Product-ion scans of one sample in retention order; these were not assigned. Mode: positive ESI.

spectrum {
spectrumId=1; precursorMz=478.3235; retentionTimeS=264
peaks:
380.3517=1.000
478.3240=0.397
381.3546=0.312
398.3629=0.295
399.3662=0.088
382.3598=0.042
475.2906=0.037
475.3505=0.024
475.2592=0.021
261.1232=0.021
476.2921=0.019
400.3711=0.017
163.0842=0.017
184.0836=0.013
180.1131=0.011
}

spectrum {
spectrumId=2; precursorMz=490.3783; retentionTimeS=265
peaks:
273.2362=1.000
412.3432=0.388
135.0877=0.355
443.3398=0.297
161.1411=0.252
255.2240=0.226
261.1247=0.216
274.2403=0.206
149.1045=0.165
147.0889=0.131
444.3443=0.125
413.3465=0.121
383.3159=0.094
395.3138=0.068
256.2279=0.051
488.3618=0.050
443.1672=0.049
136.0917=0.046
147.1240=0.044
251.1772=0.042
159.1259=0.040
396.3199=0.040
429.2057=0.039
123.0862=0.038
322.1586=0.037
262.1263=0.035
472.3660=0.032
161.1067=0.030
271.2187=0.028
121.1073=0.027
384.3228=0.027
180.1130=0.026
162.1445=0.025
251.1407=0.025
163.1194=0.025
154.1311=0.024
}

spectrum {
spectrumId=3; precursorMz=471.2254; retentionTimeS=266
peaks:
309.1654=1.000
261.1236=0.551
162.0765=0.313
310.1684=0.231
235.0882=0.222
161.0685=0.208
137.0670=0.201
233.0910=0.159
133.0713=0.134
277.1359=0.133
267.1154=0.132
255.1154=0.109
185.1062=0.106
229.0986=0.102
262.1264=0.098
273.2365=0.093
107.0548=0.092
163.0826=0.091
161.1418=0.074
147.0526=0.073
249.1412=0.073
469.2659=0.072
131.0566=0.062
147.0877=0.061
135.0875=0.053
255.2234=0.051
157.0734=0.049
171.0895=0.047
268.1200=0.044
236.0923=0.043
175.0847=0.042
149.0691=0.038
131.0921=0.037
207.0927=0.035
157.1094=0.031
412.3429=0.031
}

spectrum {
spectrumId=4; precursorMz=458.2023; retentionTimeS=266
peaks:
174.0852=1.000
119.0919=0.253
156.0741=0.251
278.1526=0.164
146.1043=0.157
261.1229=0.156
91.0580=0.156
126.0622=0.098
175.0888=0.095
455.2497=0.089
127.0447=0.078
455.3127=0.070
233.0905=0.069
97.0334=0.066
115.0453=0.065
456.3318=0.064
309.1657=0.063
440.1893=0.059
149.0681=0.059
456.3071=0.057
180.1123=0.054
138.0606=0.053
145.0568=0.048
430.3545=0.044
117.0772=0.044
458.2042=0.041
120.0956=0.039
456.2545=0.036
165.1021=0.036
114.0617=0.035
192.0948=0.033
125.1016=0.031
145.1079=0.030
73.0321=0.029
95.0917=0.028
235.0951=0.028
}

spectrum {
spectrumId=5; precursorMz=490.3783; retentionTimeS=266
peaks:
273.2357=1.000
261.1242=0.509
135.0875=0.435
412.3428=0.338
161.1409=0.303
443.3383=0.280
274.2383=0.270
255.2231=0.264
149.1047=0.209
488.3622=0.193
147.0877=0.139
413.3458=0.134
383.3173=0.127
443.1623=0.118
251.1754=0.097
395.3156=0.093
322.1562=0.092
472.3672=0.088
444.3423=0.088
251.1403=0.080
262.1290=0.078
387.2244=0.074
180.1106=0.067
123.0872=0.065
161.1047=0.063
425.1536=0.062
271.2218=0.059
488.2919=0.055
309.1646=0.054
256.2250=0.053
172.9521=0.052
461.2451=0.052
487.2606=0.051
107.0908=0.048
429.2011=0.048
147.1234=0.047
}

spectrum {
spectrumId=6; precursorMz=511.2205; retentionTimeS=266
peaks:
511.2196=1.000
509.3052=0.114
509.3323=0.109
261.1236=0.099
430.3559=0.056
508.3157=0.044
349.1610=0.043
309.1653=0.041
508.2878=0.041
490.3799=0.038
273.2382=0.034
185.0536=0.032
232.9868=0.032
180.1119=0.031
333.1285=0.030
431.3572=0.025
496.1958=0.022
491.3785=0.022
165.0992=0.020
367.1619=0.018
412.3402=0.017
273.1314=0.017
334.1330=0.016
157.1107=0.016
267.1736=0.016
167.0755=0.016
255.2251=0.015
273.1606=0.015
387.2499=0.015
262.1240=0.015
168.1111=0.015
121.0686=0.015
383.3136=0.014
493.2798=0.014
133.1110=0.014
214.9770=0.014
}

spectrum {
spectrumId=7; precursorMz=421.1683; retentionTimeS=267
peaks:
421.1684=1.000
419.2628=0.278
335.1992=0.027
229.0799=0.017
418.2548=0.013
419.1796=0.012
406.2968=0.012
401.2568=0.011
180.1127=0.011
403.2701=0.010
121.1074=0.009
261.1222=0.009
147.1240=0.009
333.1092=0.009
159.1256=0.009
149.1443=0.008
305.1136=0.008
83.0915=0.008
123.0484=0.008
319.1725=0.007
137.1039=0.007
145.1109=0.007
294.1259=0.007
299.1270=0.007
233.0899=0.007
383.3198=0.007
336.1978=0.007
403.2269=0.007
123.0870=0.007
107.0923=0.007
305.1497=0.007
402.2614=0.006
405.2467=0.006
121.0716=0.006
229.1564=0.006
126.0986=0.006
}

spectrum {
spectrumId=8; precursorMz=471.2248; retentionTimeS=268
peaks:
261.1235=1.000
454.2070=0.593
188.1015=0.587
160.1209=0.475
190.1175=0.372
206.1135=0.255
233.0903=0.242
301.1705=0.196
262.1266=0.162
455.2122=0.147
309.1648=0.125
469.2632=0.096
176.1021=0.077
189.1059=0.067
161.1245=0.051
302.1771=0.044
468.2793=0.043
117.0758=0.043
469.3629=0.040
218.0905=0.038
234.0921=0.033
235.0910=0.032
251.1377=0.030
180.1115=0.030
191.1215=0.028
147.0870=0.025
273.1756=0.024
162.0752=0.023
163.0868=0.023
456.2155=0.022
162.1349=0.022
207.1161=0.022
253.1449=0.021
452.2738=0.021
147.1222=0.021
177.1063=0.021
}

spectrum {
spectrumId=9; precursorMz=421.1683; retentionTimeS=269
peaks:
421.1683=1.000
419.2616=0.266
261.1228=0.029
335.2026=0.023
105.0369=0.023
215.0336=0.022
119.0902=0.018
418.2822=0.016
197.0220=0.015
403.2632=0.014
261.0128=0.014
93.0746=0.014
313.1110=0.014
121.1072=0.014
137.1017=0.014
333.1126=0.013
159.1244=0.013
180.1112=0.013
229.1561=0.013
229.0785=0.013
258.1156=0.013
95.0891=0.012
125.1049=0.012
163.0842=0.012
105.0749=0.012
168.1121=0.012
107.0930=0.011
135.0864=0.011
418.2554=0.010
305.1504=0.010
401.2472=0.010
81.0744=0.010
123.0508=0.009
183.1268=0.009
145.1094=0.009
365.2981=0.009
}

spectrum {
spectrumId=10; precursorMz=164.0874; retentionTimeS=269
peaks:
105.0397=1.000
95.0536=0.266
77.0422=0.181
106.0444=0.065
78.0461=0.015
96.0567=0.012
}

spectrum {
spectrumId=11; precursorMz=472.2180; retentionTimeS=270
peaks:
261.1232=1.000
454.2070=0.474
188.1020=0.455
160.1205=0.442
190.1167=0.306
206.1135=0.243
233.0909=0.227
301.1697=0.174
262.1269=0.170
455.2090=0.150
163.0837=0.107
472.2198=0.075
161.1240=0.067
189.1056=0.061
176.1007=0.059
356.2113=0.052
105.0389=0.041
234.0926=0.040
207.1143=0.033
191.1209=0.032
299.1235=0.030
180.1118=0.030
258.1156=0.027
367.1536=0.027
281.1136=0.026
469.2660=0.025
470.3500=0.025
158.0907=0.024
302.1763=0.024
215.0355=0.023
121.1096=0.023
251.0826=0.022
255.2222=0.022
345.2353=0.022
385.1654=0.021
470.2958=0.020
}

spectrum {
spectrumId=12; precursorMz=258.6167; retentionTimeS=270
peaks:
215.0342=1.000
105.0391=0.811
197.0228=0.746
179.0110=0.433
163.0848=0.265
160.9997=0.211
216.0376=0.104
211.0385=0.076
106.0422=0.067
95.0539=0.063
233.0447=0.061
198.0257=0.060
133.0238=0.052
229.0511=0.050
191.0697=0.048
193.0274=0.044
151.0356=0.042
180.0143=0.038
112.9966=0.038
131.0071=0.036
77.0422=0.035
164.0884=0.034
209.0814=0.031
115.0133=0.028
217.0369=0.028
199.0329=0.022
149.0197=0.022
162.0026=0.021
219.0304=0.020
117.0065=0.020
184.0147=0.017
237.0540=0.017
255.0686=0.017
183.0401=0.015
173.0570=0.014
165.0306=0.014
}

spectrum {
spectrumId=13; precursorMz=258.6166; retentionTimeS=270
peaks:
215.0338=1.000
105.0389=0.792
197.0223=0.728
179.0110=0.445
163.0836=0.229
160.9996=0.218
216.0373=0.093
211.0392=0.088
106.0422=0.077
198.0252=0.070
233.0448=0.067
133.0237=0.058
95.0535=0.056
229.0512=0.053
193.0275=0.052
180.0149=0.041
164.0866=0.039
131.0082=0.039
151.0361=0.039
209.0813=0.038
191.0689=0.035
112.9967=0.034
77.0432=0.031
115.0128=0.024
175.0172=0.022
149.0195=0.022
165.0303=0.022
117.0065=0.021
219.0270=0.019
255.0661=0.016
162.0008=0.015
189.0520=0.014
217.0339=0.014
184.0147=0.013
183.0439=0.013
201.0151=0.012
}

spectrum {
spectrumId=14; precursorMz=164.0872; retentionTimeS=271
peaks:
105.0400=1.000
95.0538=0.275
77.0422=0.174
106.0444=0.062
96.0575=0.022
78.0460=0.013
}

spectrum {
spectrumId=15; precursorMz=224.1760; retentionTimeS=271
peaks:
134.1031=1.000
146.1043=0.111
119.0783=0.089
166.1548=0.088
105.0411=0.073
117.0757=0.073
107.0907=0.065
120.0881=0.065
135.1079=0.062
188.1545=0.054
93.0745=0.053
132.0863=0.051
94.0701=0.050
91.0594=0.050
145.0957=0.047
121.0942=0.041
105.0738=0.040
108.0881=0.036
118.0691=0.035
115.0596=0.034
125.1020=0.033
206.1630=0.033
148.1203=0.033
174.9942=0.032
109.0802=0.029
82.0694=0.025
77.0422=0.022
143.1120=0.020
173.1254=0.019
131.0806=0.018
106.0461=0.018
184.9777=0.017
106.0689=0.017
201.0495=0.017
167.1586=0.016
133.0246=0.015
}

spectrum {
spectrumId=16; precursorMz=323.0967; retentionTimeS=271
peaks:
215.0337=1.000
197.0227=0.686
179.0110=0.382
160.9991=0.183
211.0394=0.087
229.0498=0.081
313.1111=0.078
216.0384=0.063
198.0252=0.061
295.0998=0.053
193.0278=0.046
180.1116=0.041
105.0393=0.036
233.0462=0.033
180.0146=0.030
131.0073=0.024
321.1849=0.022
261.1242=0.022
321.2702=0.018
277.0942=0.018
258.0748=0.018
323.0967=0.017
163.0855=0.016
255.0664=0.015
117.0049=0.014
175.0143=0.014
217.0340=0.013
237.0565=0.013
304.2398=0.013
135.0914=0.012
177.0695=0.012
281.1353=0.012
196.1420=0.012
167.0301=0.012
162.0046=0.011
161.1029=0.011
}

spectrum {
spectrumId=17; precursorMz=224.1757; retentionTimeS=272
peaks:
134.1029=1.000
146.1034=0.120
107.0907=0.090
135.1079=0.086
117.0743=0.082
119.0782=0.076
93.0757=0.066
94.0699=0.061
108.0866=0.060
132.0857=0.057
145.0971=0.055
166.1563=0.054
91.0589=0.047
120.0872=0.046
118.0702=0.041
173.1281=0.040
206.1624=0.033
148.1185=0.033
188.1524=0.031
105.0411=0.030
125.1026=0.030
115.0588=0.030
158.1048=0.029
174.9947=0.029
131.0809=0.028
105.0741=0.028
122.1017=0.025
143.1146=0.025
79.0587=0.025
148.0821=0.022
184.9794=0.022
121.0944=0.020
124.0813=0.020
106.0686=0.019
136.1152=0.019
197.0256=0.019
}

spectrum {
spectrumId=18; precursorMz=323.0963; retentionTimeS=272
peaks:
215.0336=1.000
197.0220=0.718
179.0106=0.394
161.0002=0.155
216.0366=0.085
233.0460=0.061
313.1105=0.057
211.0391=0.054
295.0994=0.051
229.0510=0.044
198.0253=0.038
105.0382=0.037
193.0259=0.036
321.1854=0.024
323.0952=0.023
180.0132=0.020
162.0031=0.020
261.1230=0.019
180.1124=0.019
163.0842=0.019
196.1433=0.018
255.0673=0.018
131.0073=0.017
258.0764=0.017
321.2712=0.017
217.0354=0.015
183.0437=0.015
107.0541=0.014
191.0673=0.014
277.0931=0.014
149.0686=0.011
238.0514=0.011
321.2251=0.011
304.2425=0.011
147.0884=0.010
178.0704=0.010
}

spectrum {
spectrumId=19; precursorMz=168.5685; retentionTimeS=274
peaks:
105.0405=1.000
77.0427=0.309
84.9641=0.261
95.0530=0.211
112.9968=0.199
149.0182=0.192
131.0081=0.151
133.0234=0.135
115.0119=0.120
151.0352=0.109
102.9758=0.077
96.0580=0.061
77.0297=0.060
56.9697=0.059
106.0416=0.055
105.0746=0.051
130.9851=0.048
147.0463=0.048
}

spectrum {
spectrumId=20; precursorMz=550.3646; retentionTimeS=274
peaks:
388.3038=1.000
550.3647=0.589
389.3083=0.266
300.1976=0.217
162.0846=0.214
425.2888=0.117
299.1902=0.114
390.3160=0.113
144.0728=0.104
533.3385=0.093
532.3519=0.090
407.2775=0.086
391.2818=0.068
502.3401=0.065
443.3051=0.062
301.2016=0.057
534.3619=0.056
514.3386=0.055
442.3159=0.055
261.1227=0.054
353.2666=0.052
437.2891=0.051
479.3023=0.051
433.2950=0.050
455.3022=0.050
515.3321=0.050
497.3138=0.047
325.2678=0.047
370.2928=0.043
467.3040=0.041
371.2772=0.039
419.2789=0.037
424.2990=0.036
361.2696=0.034
313.1100=0.032
126.0604=0.030
}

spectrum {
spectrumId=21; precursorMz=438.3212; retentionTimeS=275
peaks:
435.2927=1.000
438.3214=0.693
436.2951=0.626
436.2593=0.233
227.1395=0.217
213.1228=0.169
245.1521=0.150
231.1342=0.119
176.1022=0.094
319.1664=0.093
160.1181=0.079
401.2350=0.077
144.0519=0.077
189.1219=0.066
215.0332=0.066
157.0939=0.065
171.1102=0.065
125.1026=0.064
97.1054=0.058
335.2000=0.055
175.1044=0.053
419.2946=0.048
313.1119=0.047
383.2260=0.045
111.0862=0.044
83.0882=0.043
158.0906=0.039
197.0202=0.039
417.2823=0.038
424.1953=0.038
320.1743=0.035
251.1400=0.035
420.3051=0.029
295.0992=0.029
105.0407=0.028
130.0726=0.028
}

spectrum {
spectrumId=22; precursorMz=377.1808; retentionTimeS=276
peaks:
258.1146=1.000
215.0338=0.757
295.0996=0.566
197.0221=0.433
105.0388=0.301
313.1113=0.283
179.0105=0.268
197.0933=0.229
209.0783=0.132
191.0687=0.125
206.0989=0.125
277.0889=0.122
160.9998=0.116
145.0777=0.100
296.1037=0.092
216.0369=0.066
259.1180=0.055
255.0650=0.048
149.0676=0.046
173.0573=0.042
233.0443=0.038
198.0258=0.036
375.1955=0.036
314.1155=0.034
237.0562=0.034
154.0838=0.032
319.0625=0.031
157.0601=0.029
163.0834=0.029
166.0660=0.028
249.1125=0.024
289.1457=0.024
207.0648=0.023
278.0935=0.023
106.0434=0.020
112.9972=0.019
}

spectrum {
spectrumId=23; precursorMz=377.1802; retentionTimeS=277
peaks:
258.1142=1.000
215.0331=0.711
295.0994=0.506
197.0222=0.450
105.0386=0.293
313.1110=0.280
179.0101=0.269
197.0934=0.241
191.0689=0.129
206.0984=0.109
160.9991=0.100
209.0786=0.099
277.0890=0.093
145.0769=0.091
296.1030=0.075
216.0363=0.067
259.1180=0.048
149.0667=0.045
255.0675=0.045
314.1142=0.043
233.0439=0.041
198.0260=0.038
189.0536=0.036
173.0568=0.033
154.0815=0.031
319.0638=0.030
289.1426=0.030
180.0135=0.028
237.0542=0.028
207.0642=0.028
375.2342=0.026
375.1942=0.024
163.0838=0.024
157.0598=0.024
249.1151=0.024
106.0414=0.023
}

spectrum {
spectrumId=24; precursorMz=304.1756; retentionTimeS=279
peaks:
215.0324=1.000
197.0218=0.598
287.1304=0.544
269.1174=0.488
105.0387=0.429
247.0965=0.417
179.0103=0.349
231.1005=0.296
191.0679=0.200
229.0869=0.157
180.1112=0.126
209.0791=0.120
251.1088=0.119
160.9993=0.115
271.1339=0.111
213.0907=0.105
295.0991=0.096
217.0858=0.092
288.1379=0.083
189.0519=0.077
243.0992=0.075
207.0626=0.071
195.0735=0.070
270.1247=0.066
216.0373=0.065
173.0588=0.065
151.0347=0.060
199.0737=0.058
171.0395=0.057
273.1136=0.056
245.0795=0.052
83.0907=0.049
233.0425=0.048
286.1913=0.048
163.0820=0.047
253.1188=0.046
}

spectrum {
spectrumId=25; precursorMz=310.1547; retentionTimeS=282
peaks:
125.1021=1.000
291.2557=1.000
105.0372=0.752
119.0907=0.717
123.0855=0.662
91.0572=0.591
133.1071=0.580
249.1537=0.540
137.1026=0.523
109.1051=0.512
229.0896=0.504
107.0906=0.496
308.2472=0.496
217.0943=0.477
131.0921=0.474
215.0329=0.447
292.2594=0.447
83.0533=0.444
145.1049=0.441
95.0903=0.436
173.1290=0.433
292.2358=0.425
147.1229=0.411
81.0703=0.409
93.0733=0.409
245.0837=0.406
159.1257=0.398
121.1061=0.387
247.0991=0.384
185.0540=0.373
229.0358=0.368
153.0308=0.351
97.0687=0.349
272.2139=0.349
105.0736=0.346
165.1395=0.332
}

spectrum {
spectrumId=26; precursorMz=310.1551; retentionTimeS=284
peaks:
149.0670=1.000
291.2560=0.807
105.0380=0.408
290.2252=0.383
133.1055=0.380
99.0467=0.375
131.0920=0.350
145.1065=0.337
105.0759=0.321
117.0766=0.318
107.0902=0.291
79.0577=0.248
292.2601=0.244
121.1080=0.233
199.0872=0.218
189.1385=0.212
123.1211=0.204
165.1018=0.204
287.1295=0.204
203.0678=0.198
119.0900=0.193
139.1175=0.193
189.0974=0.188
137.1043=0.187
141.0975=0.187
308.2058=0.184
143.0759=0.177
215.0313=0.177
308.2434=0.177
217.0884=0.176
83.0905=0.171
107.0565=0.171
248.1129=0.169
195.1144=0.168
205.1310=0.166
229.0384=0.166
}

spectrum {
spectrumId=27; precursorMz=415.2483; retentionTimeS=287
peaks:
125.1011=1.000
97.1053=0.645
412.3363=0.527
415.2487=0.516
230.1301=0.440
189.1192=0.439
171.1092=0.338
413.3406=0.321
149.0657=0.280
227.1353=0.272
107.0893=0.246
132.0170=0.243
83.0878=0.193
261.1184=0.176
153.0966=0.142
135.0860=0.137
126.1026=0.112
133.1038=0.112
187.0864=0.111
184.1242=0.110
145.1062=0.097
235.1375=0.096
119.0912=0.095
131.0894=0.094
216.1159=0.093
161.1397=0.090
117.0735=0.089
413.2191=0.088
147.1214=0.085
259.1021=0.083
413.2554=0.083
109.1046=0.083
109.0696=0.082
170.1068=0.082
231.1337=0.081
263.0956=0.080
}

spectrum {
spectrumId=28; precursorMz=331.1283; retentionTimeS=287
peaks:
331.1279=1.000
149.0656=0.601
177.0967=0.224
107.0898=0.153
263.0893=0.126
93.0731=0.124
105.0382=0.122
165.1474=0.120
245.0806=0.103
95.0901=0.097
97.0704=0.091
109.1052=0.081
105.0734=0.080
133.1064=0.076
145.1076=0.076
111.0841=0.074
150.0673=0.074
195.1057=0.073
273.1134=0.067
141.0949=0.067
163.0378=0.065
213.1704=0.064
259.1325=0.063
217.1168=0.062
147.1221=0.060
119.0899=0.058
249.1951=0.058
121.0693=0.056
275.2123=0.053
209.0709=0.052
123.0872=0.051
117.0731=0.050
197.0573=0.050
147.0872=0.049
247.0961=0.048
107.0528=0.046
}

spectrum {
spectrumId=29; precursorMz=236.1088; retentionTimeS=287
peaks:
105.0379=1.000
227.0678=0.946
189.0513=0.872
171.0400=0.586
153.0279=0.379
209.0560=0.374
207.0619=0.314
201.0506=0.232
183.0387=0.216
215.0657=0.147
163.0833=0.144
215.0300=0.130
199.0706=0.116
131.0071=0.114
219.0609=0.113
193.0453=0.111
97.1040=0.106
175.0349=0.102
191.0472=0.088
197.0195=0.088
197.0556=0.084
228.0737=0.084
155.0431=0.082
83.0894=0.081
179.0116=0.081
149.0184=0.079
217.0849=0.075
191.0664=0.070
231.0608=0.070
165.0282=0.068
167.0324=0.064
106.0410=0.063
125.1009=0.061
95.0903=0.060
95.0513=0.057
203.0686=0.055
}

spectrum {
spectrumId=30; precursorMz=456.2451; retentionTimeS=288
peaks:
456.2452=1.000
267.1309=0.786
211.1022=0.759
245.1482=0.358
189.1195=0.184
329.2372=0.148
125.1000=0.135
383.1799=0.132
268.1351=0.113
171.1076=0.111
453.3007=0.089
285.1309=0.079
97.1040=0.076
212.1077=0.072
453.2673=0.064
246.1525=0.064
454.3121=0.063
249.1014=0.059
229.1012=0.056
454.3504=0.051
263.0886=0.050
180.1101=0.049
245.0820=0.046
247.1123=0.046
301.1081=0.045
227.1388=0.043
287.1193=0.043
355.1830=0.042
454.2773=0.035
337.1769=0.034
373.1942=0.032
153.0962=0.031
330.2391=0.031
107.0882=0.031
109.1062=0.027
453.1946=0.027
}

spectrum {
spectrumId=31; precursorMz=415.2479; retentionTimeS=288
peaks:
125.1008=1.000
97.1043=0.620
415.2479=0.485
227.1358=0.391
189.1194=0.389
412.3364=0.379
107.0899=0.372
261.1183=0.298
171.1079=0.288
216.1143=0.248
413.3384=0.237
135.0853=0.179
242.1309=0.179
288.1371=0.160
153.0967=0.150
126.1037=0.136
300.1396=0.127
83.0894=0.124
245.0779=0.120
132.0157=0.118
121.1051=0.115
137.0995=0.110
230.1313=0.110
224.1172=0.109
98.1094=0.107
413.2617=0.106
81.0740=0.104
413.2141=0.100
95.0895=0.098
259.1008=0.093
147.1237=0.088
170.1054=0.086
109.1060=0.082
155.1096=0.080
175.1172=0.074
161.1385=0.074
}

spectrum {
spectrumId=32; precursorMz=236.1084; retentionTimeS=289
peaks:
227.0685=1.000
189.0507=0.674
105.0379=0.651
171.0401=0.436
209.0573=0.318
201.0509=0.270
207.0616=0.227
153.0281=0.155
217.0829=0.146
215.0325=0.137
193.0438=0.135
149.0170=0.134
163.0825=0.128
183.0388=0.121
215.0689=0.118
131.0067=0.114
175.0329=0.104
125.1015=0.104
197.0200=0.099
228.0742=0.084
167.0302=0.073
197.0553=0.073
179.0104=0.070
107.0901=0.068
95.0508=0.066
109.1053=0.066
97.1060=0.065
165.0284=0.065
231.0634=0.065
233.0833=0.060
191.0472=0.058
83.0904=0.057
139.0120=0.056
199.0723=0.056
106.0400=0.055
157.0223=0.051
}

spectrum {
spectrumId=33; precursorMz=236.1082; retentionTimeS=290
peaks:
227.0674=1.000
189.0499=0.761
171.0391=0.505
105.0371=0.395
209.0560=0.334
201.0507=0.254
207.0620=0.241
153.0271=0.208
149.0170=0.146
131.0056=0.135
215.0683=0.134
183.0390=0.131
193.0431=0.107
217.0825=0.106
163.0821=0.102
191.0447=0.084
231.0628=0.081
199.0726=0.079
83.0884=0.075
228.0707=0.074
167.0303=0.071
79.0562=0.068
165.0290=0.068
97.1053=0.065
215.0291=0.063
175.0328=0.059
219.0614=0.059
157.0232=0.058
107.0900=0.056
181.0593=0.055
81.0721=0.054
155.0444=0.052
112.9954=0.050
201.0876=0.048
190.0560=0.045
111.0845=0.044
}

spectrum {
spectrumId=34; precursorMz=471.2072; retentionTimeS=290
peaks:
471.2073=1.000
263.0902=0.900
301.1075=0.781
245.0787=0.670
319.1179=0.326
227.0673=0.258
261.1198=0.230
283.0959=0.134
302.1098=0.130
246.0818=0.111
264.0938=0.110
245.1473=0.082
469.3007=0.079
233.0863=0.077
227.1355=0.075
180.1107=0.069
281.0996=0.061
259.0947=0.061
320.1222=0.054
469.2564=0.054
355.2763=0.050
429.2773=0.048
309.2668=0.045
453.1943=0.043
125.1002=0.043
415.1779=0.043
209.0562=0.042
241.0834=0.042
262.1219=0.038
189.1168=0.037
468.3333=0.036
284.0970=0.029
468.2600=0.028
215.1878=0.028
337.2640=0.028
173.1368=0.027
}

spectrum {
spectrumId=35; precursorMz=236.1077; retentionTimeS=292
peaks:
227.0678=1.000
189.0506=0.823
105.0374=0.519
171.0394=0.513
209.0567=0.355
153.0266=0.278
207.0620=0.255
149.0178=0.201
201.0499=0.186
228.0704=0.149
183.0395=0.139
231.0619=0.139
193.0451=0.138
131.0057=0.119
199.0732=0.104
163.0807=0.101
97.1047=0.091
217.0829=0.089
215.0681=0.087
175.0318=0.086
83.0883=0.086
219.0625=0.081
125.1014=0.077
197.0546=0.077
191.0445=0.070
201.0898=0.064
107.0888=0.063
173.0532=0.062
233.0777=0.060
181.0596=0.059
157.0213=0.058
167.0279=0.057
190.0534=0.057
215.0296=0.050
105.0714=0.048
135.0150=0.047
}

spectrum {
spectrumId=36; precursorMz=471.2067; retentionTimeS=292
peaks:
263.0896=1.000
471.2063=0.917
301.1055=0.882
245.0785=0.806
261.1192=0.583
319.1151=0.343
227.0667=0.209
283.0952=0.155
429.2754=0.154
227.1369=0.154
469.3065=0.148
246.0813=0.142
264.0952=0.137
469.2493=0.131
233.0867=0.127
259.0921=0.107
302.1091=0.106
180.1093=0.104
262.1220=0.092
468.2453=0.085
309.2664=0.084
355.2776=0.081
245.1466=0.077
281.1004=0.070
125.0993=0.061
320.1222=0.059
241.0820=0.057
468.2813=0.053
209.0547=0.049
117.0749=0.047
453.1887=0.046
412.3374=0.045
430.2821=0.042
228.0697=0.042
181.1267=0.042
371.2682=0.041
}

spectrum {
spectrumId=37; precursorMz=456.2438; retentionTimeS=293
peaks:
456.2443=1.000
454.3474=0.522
180.1084=0.187
383.1773=0.128
453.2943=0.123
453.2601=0.116
249.0992=0.097
285.1276=0.093
211.1013=0.081
267.1312=0.068
454.2696=0.068
287.1160=0.065
166.0924=0.060
121.1052=0.055
245.1488=0.045
247.1022=0.042
355.1825=0.039
233.0859=0.037
269.1060=0.037
263.0919=0.033
259.0982=0.033
399.2026=0.030
301.1035=0.029
159.1228=0.028
261.1171=0.028
107.0887=0.028
125.0979=0.027
337.1734=0.026
135.0865=0.026
119.0905=0.025
227.1353=0.025
229.1030=0.025
149.1385=0.025
243.1013=0.025
357.2910=0.024
141.0697=0.024
}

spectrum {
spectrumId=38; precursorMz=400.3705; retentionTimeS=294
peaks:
400.3704=1.000
398.3551=0.817
98.0992=0.019
180.1080=0.016
83.0877=0.016
398.2474=0.014
125.1002=0.014
163.0813=0.013
109.1052=0.013
271.1228=0.012
149.0651=0.011
107.0905=0.011
227.1385=0.010
245.0773=0.010
213.1185=0.010
261.1073=0.009
381.3321=0.009
217.0879=0.009
93.0729=0.009
149.0995=0.008
119.0904=0.008
95.0899=0.008
}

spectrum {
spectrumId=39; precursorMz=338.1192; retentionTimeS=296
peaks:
338.1204=1.000
336.1947=0.993
149.0651=0.643
336.2617=0.524
107.0900=0.421
95.0877=0.383
263.0884=0.354
105.0373=0.349
335.1985=0.335
181.0768=0.311
215.0288=0.299
318.2566=0.289
168.1136=0.287
197.0183=0.287
245.0732=0.277
93.0720=0.258
229.0829=0.249
247.0995=0.244
249.1003=0.237
271.1070=0.232
131.0919=0.230
222.1544=0.220
227.0653=0.220
271.1344=0.220
289.1470=0.220
217.0840=0.213
231.0625=0.213
319.2492=0.213
145.1031=0.210
251.0989=0.203
318.1934=0.199
150.1332=0.196
265.0778=0.196
117.0733=0.194
179.0696=0.194
208.0845=0.194
}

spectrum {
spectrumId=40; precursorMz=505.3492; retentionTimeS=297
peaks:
505.3491=1.000
503.3110=0.114
227.1353=0.054
267.1660=0.049
261.1188=0.040
233.0852=0.028
265.1487=0.027
245.1482=0.021
202.0898=0.020
502.3000=0.018
486.3392=0.017
191.1141=0.016
283.1646=0.015
180.1080=0.014
125.1009=0.014
161.1389=0.013
485.3487=0.013
181.1257=0.012
171.1066=0.012
247.0930=0.012
121.1037=0.012
268.1671=0.011
285.1106=0.010
109.1042=0.010
327.1761=0.009
485.3061=0.009
453.2598=0.009
189.1197=0.009
209.1260=0.009
443.2083=0.009
471.2751=0.009
351.1887=0.008
387.1899=0.008
251.1334=0.008
301.1775=0.007
163.1164=0.007
}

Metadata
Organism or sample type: Homo sapiens
MS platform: impact
Method: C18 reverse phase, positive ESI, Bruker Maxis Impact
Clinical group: healthy
Material: feces
Extract: methanol-water (1:1)
Project: SEED Grants - - Fecal
Tags: GNPS, SEED Grants, Metabolomics, Fecal
